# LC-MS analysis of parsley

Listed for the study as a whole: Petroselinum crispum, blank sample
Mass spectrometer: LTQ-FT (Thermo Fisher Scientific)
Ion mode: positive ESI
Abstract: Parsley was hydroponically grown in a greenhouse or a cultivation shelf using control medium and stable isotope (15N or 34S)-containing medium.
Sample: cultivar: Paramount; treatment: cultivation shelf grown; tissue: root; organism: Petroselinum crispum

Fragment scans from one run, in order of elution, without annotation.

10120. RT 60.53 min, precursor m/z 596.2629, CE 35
m/e	intensity
564.268	100
467.287	15
578.354	14
577.383	7
449.372	5
435.204	4

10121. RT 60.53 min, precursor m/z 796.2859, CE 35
m/e	intensity
667.278	100
649.337	82
650.339	53
668.404	53
592.249	51
593.295	25
574.280	20
564.367	20
575.314	15
721.369	12
565.416	10
778.341	9
779.395	9
451.126	9
722.385	7
546.424	7
547.416	7
469.213	6
523.237	5
563.427	5
452.267	4
504.270	4
651.355	3
524.424	3
291.184	3

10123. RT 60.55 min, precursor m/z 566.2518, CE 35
m/e	intensity
548.265	100
419.231	17
436.263	12
437.361	12
491.302	6
271.072	5
435.508	5
490.294	5
473.310	5
320.133	4
401.289	4
272.213	4
388.314	3

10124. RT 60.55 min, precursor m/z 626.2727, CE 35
m/e	intensity
479.252	100
497.208	26
419.248	21
551.374	17
274.162	7
566.499	4
401.238	4
607.458	4
608.361	4
461.329	3
394.132	3

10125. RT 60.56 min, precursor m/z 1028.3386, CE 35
m/e	intensity
1010.446	100
736.279	40
607.263	39
881.316	32
899.267	31
532.220	12
538.240	11
718.323	10
1009.844	8
935.349	8
992.369	8
953.369	7
806.395	7
404.236	7
673.360	7
966.453	6
661.341	6
863.425	5
641.229	5
589.166	4
598.273	4
770.276	4
514.100	3
566.256	3

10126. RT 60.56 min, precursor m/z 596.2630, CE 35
m/e	intensity
564.407	100
578.391	15
467.265	12
577.398	8
449.357	8
563.801	8
435.257	6

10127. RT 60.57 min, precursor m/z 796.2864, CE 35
m/e	intensity
667.233	100
649.369	86
592.232	50
668.323	39
650.334	35
593.358	19
574.284	19
575.279	15
564.279	13
721.273	13
546.229	8
565.334	8
451.254	7
778.415	7
523.296	6
722.332	6
547.304	5
779.375	5
563.436	4
469.318	4
291.245	4
703.313	3
505.547	3

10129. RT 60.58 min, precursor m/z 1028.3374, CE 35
m/e	intensity
1010.429	100
736.288	45
607.240	39
881.352	32
899.349	24
532.196	13
538.234	12
718.425	9
935.355	8
404.283	8
661.232	8
806.378	8
966.545	7
953.217	7
992.374	6
566.267	6
673.303	5
824.392	5
863.414	4
514.139	4
598.127	4
589.185	3
641.314	3

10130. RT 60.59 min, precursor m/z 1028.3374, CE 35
m/e	intensity
1010.399	100
736.294	50
607.262	44
881.329	35
899.311	32
1011.469	28
882.445	13
532.250	12
718.296	12
538.281	11
737.324	10
966.335	9
992.398	8
661.270	8
566.159	8
935.320	8
404.245	8
953.337	8
806.324	7
900.434	7
863.355	6
673.433	6
608.320	6
589.342	5
641.268	4
993.562	4
824.386	4
770.243	4
812.440	4
598.240	3
719.377	3

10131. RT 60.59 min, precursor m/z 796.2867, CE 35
m/e	intensity
667.271	100
649.328	86
592.234	51
650.329	43
668.293	39
574.282	22
593.271	17
564.390	13
721.255	12
778.412	10
575.286	10
546.346	8
451.280	6
722.338	6
547.425	5
523.363	5
779.330	5
469.222	5
563.452	4
565.383	4
631.235	3
323.188	3

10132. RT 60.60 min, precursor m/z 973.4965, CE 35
m/e	intensity
955.482	100
826.136	78
808.541	34
844.306	29
807.825	23
843.267	19
354.207	16
551.290	14
550.128	13
954.666	12
937.463	11
534.147	9
790.400	7
941.079	6
956.980	6
865.247	6
900.190	6
949.489	6
532.928	6
680.313	6
586.480	5
696.425	5
829.688	5
911.670	5
671.750	5
616.185	4
483.332	4
604.818	4
800.743	4
653.160	4
335.101	4
741.328	3
633.331	3
892.668	3
516.004	3
634.338	3

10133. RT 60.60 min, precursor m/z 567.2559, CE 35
m/e	intensity
548.289	100
549.312	55
419.286	29
437.209	28
420.246	12
320.042	11
491.213	11
388.265	9
259.199	8
438.278	7
473.284	7
247.238	6
191.093	6
387.166	4
492.312	4
401.320	4
402.334	3
530.435	3
302.087	3

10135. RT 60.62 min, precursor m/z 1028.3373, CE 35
m/e	intensity
1010.452	100
607.238	42
736.404	40
881.373	39
899.294	25
538.212	14
532.274	14
718.320	11
966.528	9
992.411	8
935.458	8
953.406	7
404.326	7
806.381	7
661.341	7
566.217	7
673.333	6
863.424	6
824.315	5
598.365	4
812.388	4
641.356	3
589.256	3

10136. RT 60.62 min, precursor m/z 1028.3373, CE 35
m/e	intensity
1010.432	100
736.291	54
607.230	40
1011.443	34
881.361	30
899.347	29
532.246	17
538.178	15
718.323	12
966.498	9
935.343	9
737.345	8
806.334	8
882.505	8
404.267	8
566.155	8
661.414	8
863.355	7
953.384	7
608.373	7
992.386	7
673.247	7
900.438	6
812.447	5
824.277	5
641.283	5
967.614	3
770.445	3
589.373	3

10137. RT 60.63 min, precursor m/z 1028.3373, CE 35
m/e	intensity
1011.409	100
737.337	27
882.430	25
1012.440	25
900.328	24
607.240	21
608.267	20
736.324	19
883.466	7
532.200	7
538.249	7
936.311	7
539.264	7
901.327	6
954.375	6
967.616	6
807.299	6
719.342	6
881.599	6
609.343	6
738.435	6
662.313	5
993.461	5
718.433	5
864.366	5
533.199	4
899.236	4
405.265	4
661.322	4
404.268	4
566.254	3

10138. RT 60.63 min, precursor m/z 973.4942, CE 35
m/e	intensity
826.574	100
955.494	84
844.235	70
808.476	66
954.880	65
550.403	35
909.917	32
811.334	28
911.469	26
961.000	24
956.453	21
883.401	21
914.410	19
825.869	17
958.804	16
676.789	16
532.081	16
447.243	14
610.202	14
756.159	14
604.824	13
714.912	12
898.047	12
893.564	12
941.043	11
619.370	10
678.232	10
957.924	10
952.282	9
313.161	9
436.358	9
534.475	9
722.625	8
803.801	8
548.142	8
769.801	8

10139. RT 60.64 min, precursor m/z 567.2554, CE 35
m/e	intensity
548.357	100
549.273	54
437.217	35
419.256	27
320.059	14
420.264	13
491.274	11
438.352	9
388.355	8
473.208	8
259.292	7
247.205	7
190.995	6
492.263	5
387.355	5
530.393	4
401.274	4
291.137	3
302.189	3

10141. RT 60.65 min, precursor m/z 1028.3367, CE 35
m/e	intensity
1010.398	100
736.317	46
607.239	39
881.333	29
1011.444	28
899.307	25
718.334	12
538.336	12
532.267	11
404.185	9
882.422	8
935.376	8
806.310	8
966.481	7
661.346	7
900.385	7
953.299	6
673.332	6
992.447	6
608.332	5
737.379	5
566.200	5
589.258	5
863.368	5
824.220	4
641.228	4
598.259	4
719.425	3
812.269	3

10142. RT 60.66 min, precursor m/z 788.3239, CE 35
m/e	intensity
756.391	100
659.392	87
713.489	71
609.238	58
627.369	56
641.325	37
623.369	28
431.347	27
577.316	19
770.294	19
681.498	13
591.332	13
738.314	12
281.097	8
463.199	7
524.253	6
263.150	6
695.370	4
303.180	4
311.283	4
449.337	4
235.138	3

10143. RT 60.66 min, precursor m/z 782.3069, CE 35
m/e	intensity
653.383	100
525.375	22
506.260	20
377.226	19
764.453	15
635.420	8
578.403	7
359.150	7
302.045	6
277.142	6
707.384	5
274.053	5
488.279	3
285.212	3

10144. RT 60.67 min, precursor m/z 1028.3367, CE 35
m/e	intensity
1011.407	100
1012.482	34
737.284	33
882.437	29
607.289	26
900.476	22
736.347	20
608.297	20
967.466	10
899.830	10
883.470	9
719.302	8
881.544	8
532.239	8
936.249	7
538.209	7
738.387	7
807.415	7
954.365	7
901.425	7
609.300	7
864.454	7
539.266	7
533.251	5
993.457	5
404.245	5
661.322	4
405.308	4
662.416	4
718.321	4
566.209	4
674.364	4
673.308	3
590.316	3
825.341	3

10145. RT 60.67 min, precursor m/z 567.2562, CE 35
m/e	intensity
548.323	100
549.386	59
419.264	35
437.207	33
420.406	13
491.261	12
320.135	12
259.125	10
438.208	10
388.282	9
473.326	6
247.166	6
530.392	5
191.113	5
370.383	5
474.448	4
401.223	4
291.248	3
260.275	3
387.387	3
503.411	3

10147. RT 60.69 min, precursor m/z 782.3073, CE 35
m/e	intensity
653.355	100
525.345	29
764.321	21
377.125	19
506.204	15
302.129	10
359.251	10
635.362	8
578.327	7
488.245	6
277.141	5
707.404	5
509.325	5
285.171	5
274.156	4
634.744	4

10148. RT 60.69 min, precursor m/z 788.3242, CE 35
m/e	intensity
756.386	100
659.308	81
627.256	57
609.322	55
713.435	51
431.339	30
641.299	29
623.318	27
770.356	19
577.251	18
738.463	13
681.454	13
591.353	13
263.018	7
463.285	7
449.235	5
281.014	5
695.397	4
313.192	4
769.496	4
481.040	3
513.309	3

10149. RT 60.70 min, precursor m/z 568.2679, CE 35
m/e	intensity
550.275	100
549.300	36
421.342	22
243.254	19
439.380	15
420.505	12
438.327	8
475.308	8
372.406	4
295.316	4
493.321	3

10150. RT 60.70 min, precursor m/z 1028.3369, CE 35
m/e	intensity
1011.402	100
737.235	29
882.431	29
1012.429	27
900.399	25
608.259	23
607.223	21
736.345	19
967.497	9
719.361	9
883.366	9
738.333	9
532.147	8
901.481	8
538.285	8
954.320	7
936.446	7
881.524	6
609.317	6
533.279	6
539.223	6
993.456	6
807.339	6
864.400	5
899.404	5
404.307	5
718.313	4
662.326	4
674.304	4
673.190	4
405.288	4
590.305	4
813.413	3
567.243	3
661.349	3
825.328	3

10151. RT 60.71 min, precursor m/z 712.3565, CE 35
m/e	intensity
694.386	100
583.229	93
693.639	50
636.492	49
638.407	49
695.676	45
582.353	35
666.785	33
567.482	31
601.262	30
552.710	28
650.615	26
517.248	25
676.439	22
564.575	21
588.905	21
581.361	21
350.230	20
551.089	19
553.619	19
652.336	17
614.951	17
699.402	16
631.348	15
403.424	15
547.930	15
535.507	15
610.174	15
574.405	15
536.668	15
637.502	14
438.910	14
569.323	13
575.369	13
377.655	13
426.144	12

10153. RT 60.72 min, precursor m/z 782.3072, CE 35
m/e	intensity
653.379	100
525.297	30
764.503	20
506.318	17
377.189	17
578.360	8
302.177	7
635.461	7
277.264	6
359.243	6
274.133	4
634.764	4
707.423	4
509.395	4
488.264	3

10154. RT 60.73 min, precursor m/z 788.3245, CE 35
m/e	intensity
756.300	100
659.267	88
713.497	68
627.348	62
609.233	56
641.239	41
431.242	34
623.336	30
577.287	25
770.341	18
681.479	16
591.315	13
738.398	12
449.176	7
281.115	6
463.225	5
491.289	4
308.028	4
263.136	4
311.216	4
313.267	4
235.096	3
695.194	3
402.299	3
303.223	3
524.224	3
395.207	3

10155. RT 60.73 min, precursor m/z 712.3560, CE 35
m/e	intensity
583.312	100
694.509	92
676.454	73
693.428	62
566.857	61
690.035	38
377.666	34
565.609	30
668.351	29
602.422	29
582.374	25
599.524	25
624.759	24
404.774	24
407.328	23
564.408	23
516.192	22
601.531	19
600.354	19
494.437	19
666.777	18
312.695	18
292.067	18
505.339	17
526.841	16
333.115	16
703.400	16
495.344	15
543.949	15
654.383	15
363.312	14
653.213	14
533.336	14
452.183	13
677.183	13
650.269	13
